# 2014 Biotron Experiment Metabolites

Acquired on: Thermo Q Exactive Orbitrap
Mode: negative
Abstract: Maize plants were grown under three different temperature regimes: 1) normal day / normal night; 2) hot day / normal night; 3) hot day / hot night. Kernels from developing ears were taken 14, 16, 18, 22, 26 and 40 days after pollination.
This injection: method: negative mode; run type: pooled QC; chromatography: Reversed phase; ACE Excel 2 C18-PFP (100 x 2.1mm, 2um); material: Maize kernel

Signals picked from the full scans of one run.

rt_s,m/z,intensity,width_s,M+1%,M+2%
984,239.0597,2.5e4,21,-,-
985,142.9817,1.8e5,4,-,-
986,100.9606,1.1e5,2,-,-
986,313.0783,1.8e4,14,-,-
987,107.0362,2.2e4,3,-,-
987,152.0465,2.2e4,27,-,-
987,136.0514,2.0e4,3,-,-
987,121.0519,2.0e4,1,-,-
987,112.9551,2.1e4,3,-,-
987,112.9610,1.7e4,3,-,-
989,407.2026,8.3e4,19,26,-
989,113.0106,2.2e4,2,-,-
989,112.9542,4.7e4,13,-,-
989,744.9543,3.4e4,26,-,-
989,113.1102,2.5e4,21,-,-
990,112.9597,2.1e4,3,-,-
990,98.9553,1.1e5,24,-,-
991,142.9817,1.8e5,2,-,-
992,112.9532,4.7e4,7,-,-
992,142.9817,1.8e5,1,-,-
992,100.9672,1.8e4,44,-,-
993,297.2436,3.5e4,8,21,-
993,113.0111,2.3e4,4,-,-
993,299.2589,2.0e4,7,-,-
993,624.9737,1.9e4,6,-,-
993,112.9613,1.6e4,3,-,-
994,111.0069,7.4e4,3,-,-
994,626.9717,2.6e4,6,-,-
994,100.9333,5.1e4,10,-,-
995,92.0065,1.6e5,30,-,-
995,100.9607,1.3e5,10,-,-
995,145.9235,1.6e4,6,-,-
996,538.1265,5.4e4,54,-,-
996,90.9796,1.9e4,9,-,-
997,98.9553,1.0e5,2,-,-
997,144.9771,8.8e4,28,-,-
997,112.9593,2.6e4,11,-,-
998,486.3975,8.4e4,115,-,-
998,325.1839,1.9e4,13,-,-
998,963.5369,1.8e4,8,-,-
999,100.9606,1.2e5,2,-,-
999,115.9203,2.6e4,61,-,-
999,112.9722,7.8e4,12,-,-
999,90.9934,3.4e4,9,-,-
999,498.2151,2.4e4,21,-,-
999,311.1685,1.7e4,40,-,-
999,218.9634,2.3e4,30,-,-
999,110.9757,1.6e4,10,-,-
999,158.0458,1.5e4,4,-,-
1000,100.9606,1.3e5,1,-,-
1001,455.2050,1.5e4,16,-,-
1001,144.9234,9.2e4,135,-,-
1001,938.5366,2.3e4,45,-,-
1001,165.0408,1.5e4,4,-,-
1001,254.9165,1.6e4,4,-,-
1001,380.9771,1.5e4,6,-,-
1002,98.9716,6.2e4,116,-,-
1002,142.9959,7.1e4,34,-,-
1002,118.9240,4.5e4,104,-,-
1003,223.0456,1.6e4,8,-,-
1004,112.9538,5.0e4,5,-,-
1004,581.5255,3.4e4,28,-,-
1004,145.0869,1.7e4,14,-,-
1004,453.9266,1.5e4,6,-,-
1005,675.0918,3.2e4,11,-,-
1005,140.9806,2.0e4,20,-,-
1005,127.0036,1.5e4,13,-,-
1005,100.9607,1.5e5,5,-,-
1005,98.9554,1.3e5,6,-,-
1005,230.9857,3.3e4,62,-,-
1005,135.0269,1.8e4,24,-,-
1005,208.0727,1.5e4,17,-,-
1006,113.0178,5.0e4,2,-,-
1006,294.9818,4.2e4,29,-,-
1006,130.9924,3.6e4,100,-,-
1006,893.4048,3.1e4,22,-,-
1006,174.0017,2.3e4,58,-,-
1006,912.5930,1.8e4,18,-,-
1006,313.2387,1.6e4,14,-,-
1006,126.0196,1.5e4,16,-,-
1006,127.0012,1.5e4,3,-,-
1006,963.5376,1.5e4,17,-,-
1007,98.9553,1.3e5,1,-,-
1007,207.0509,4.7e4,452,-,-
1007,797.5429,2.7e4,14,48,-
1007,968.5767,2.1e4,27,-,-
1007,246.0983,2.6e4,48,-,-
1007,100.9607,1.4e5,4,-,-
1007,126.9051,6.6e4,36,-,-
1007,264.0722,4.6e4,50,-,-
1007,500.2145,2.9e4,28,-,-
1007,224.0927,1.6e4,7,-,-
1008,539.1285,2.3e4,43,-,-
1008,113.0241,3.3e4,39,-,-
1008,333.2563,1.9e4,15,-,-
1009,144.9771,1.1e5,22,-,-
1009,100.9333,5.7e4,24,-,-
1009,184.9841,2.1e4,26,-,-
1009,154.0621,1.8e4,31,-,-
1009,766.5383,1.6e4,26,-,-
1009,111.0069,1.0e5,2,-,-
1009,112.9601,2.6e4,16,-,-
1009,112.0403,1.8e4,27,-,-
1009,582.5302,1.7e4,2,-,-
1009,113.0119,1.6e4,2,-,-
1009,503.2027,3.8e4,30,36,-
1009,743.4865,2.7e4,49,-,-
1009,168.9890,2.6e4,36,-,-
1009,330.9794,1.8e4,4,-,-
1009,135.9708,1.5e4,7,-,-
1009,178.8422,1.5e4,5,-,-
1010,144.9917,1.2e5,132,-,-
1010,499.2105,7.6e4,50,-,-
1010,119.9469,2.2e4,21,-,-
1010,758.4968,2.1e4,12,52,-
1010,158.0151,1.5e4,10,-,-
1010,218.0665,6.2e4,59,-,-
1010,172.9410,3.6e4,22,-,-
1011,535.1782,1.8e5,81,-,-
1011,100.9607,1.4e5,2,-,-
1011,111.0069,1.0e5,5,-,-
1011,313.0783,4.2e4,5,-,-
1011,183.9918,2.4e4,28,-,-
1011,894.4068,1.5e4,2,-,-
1011,594.9634,2.0e4,28,-,-
1011,655.1595,1.8e4,5,65,-
1012,98.9553,1.4e5,11,-,-
1012,926.6115,2.6e4,38,-,-
1012,165.0408,2.1e4,5,-,-
1012,344.9782,4.7e4,29,-,-
1012,860.6324,3.2e4,48,-,-
1012,867.4057,2.6e4,20,-,-
1012,502.2075,1.6e4,5,-,-
1012,738.5066,3.9e4,13,-,-
1012,146.9659,3.6e4,42,-,-
1012,171.9470,1.7e4,10,-,-
1013,742.5394,1.1e5,28,-,-
1013,139.0036,2.1e4,23,-,-
1013,130.9985,1.6e4,5,-,-
1013,194.9883,1.1e5,122,-,-
1013,407.2027,5.9e4,7,27,-
1013,537.1746,2.1e4,21,-,-
1013,191.1078,1.8e4,7,-,-
1013,129.0557,1.7e4,11,-,-
1013,75.0080,5.6e4,40,-,-
1013,253.1267,1.8e4,10,-,-
1013,868.4062,1.5e4,10,-,-
1014,137.0061,3.5e4,58,-,-
1014,697.4726,1.8e4,14,-,-
1014,100.9607,1.4e5,8,-,-
1014,925.3765,1.0e5,77,69,-
1014,769.5993,2.2e4,10,-,-
1014,87.0030,1.8e4,14,-,-
1014,125.0242,1.7e4,5,-,-
1014,90.9937,3.5e4,17,-,-
1014,250.9645,3.5e4,69,-,-
1014,114.0193,2.5e4,28,-,-
1014,332.0600,2.0e4,24,-,-
1015,805.5775,4.7e4,17,-,-
1015,967.5698,3.6e4,44,-,-
1015,901.5944,2.1e4,14,-,-
1015,739.5115,2.1e4,12,-,-
1015,280.9827,1.9e4,20,-,-
1015,828.5709,1.1e5,123,-,-
1015,140.0352,2.6e4,47,-,-
1015,141.0668,5.2e4,47,-,-
1015,172.9575,3.4e4,48,-,-
1015,224.9990,3.2e4,22,-,-
1015,442.8934,2.4e4,22,-,-
1015,872.5602,1.9e4,8,-,-
1015,801.5465,1.9e4,15,-,-
1015,510.8819,1.7e4,6,-,-
1015,189.9315,1.5e4,6,-,-
1015,318.9727,1.5e4,2,-,-
1015,656.8851,1.5e4,6,-,-
1016,254.0433,3.7e4,25,-,-
1016,218.9858,2.8e4,5,-,-
1016,461.3767,2.5e4,69,-,-
1016,178.8431,2.3e4,10,-,-
1016,810.5269,2.1e4,26,-,-
1016,804.5728,1.1e5,32,-,-
1016,882.5917,1.0e5,11,-,-
1016,790.5972,6.0e4,55,48,17
1016,806.5772,2.5e4,13,-,-
1017,180.9891,2.7e4,77,-,-
1017,763.4531,2.5e4,12,-,-
1017,111.0088,2.3e4,5,-,-
1017,655.0041,2.1e4,4,-,-
1017,653.0062,1.9e4,4,-,-
1017,112.0233,1.6e4,37,-,-
1017,142.9960,7.5e4,13,-,-
1017,603.1656,2.3e4,18,-,-
1017,657.0004,1.5e4,2,-,-
1017,768.5947,4.3e4,11,-,-
1017,588.8962,4.1e4,68,-,-
1017,927.3807,3.5e4,73,51,-
1017,112.9601,2.9e4,6,-,-
1017,950.5808,2.5e4,9,59,-
1017,376.9033,1.8e4,7,-,-
1018,162.9825,1.7e5,203,-,-
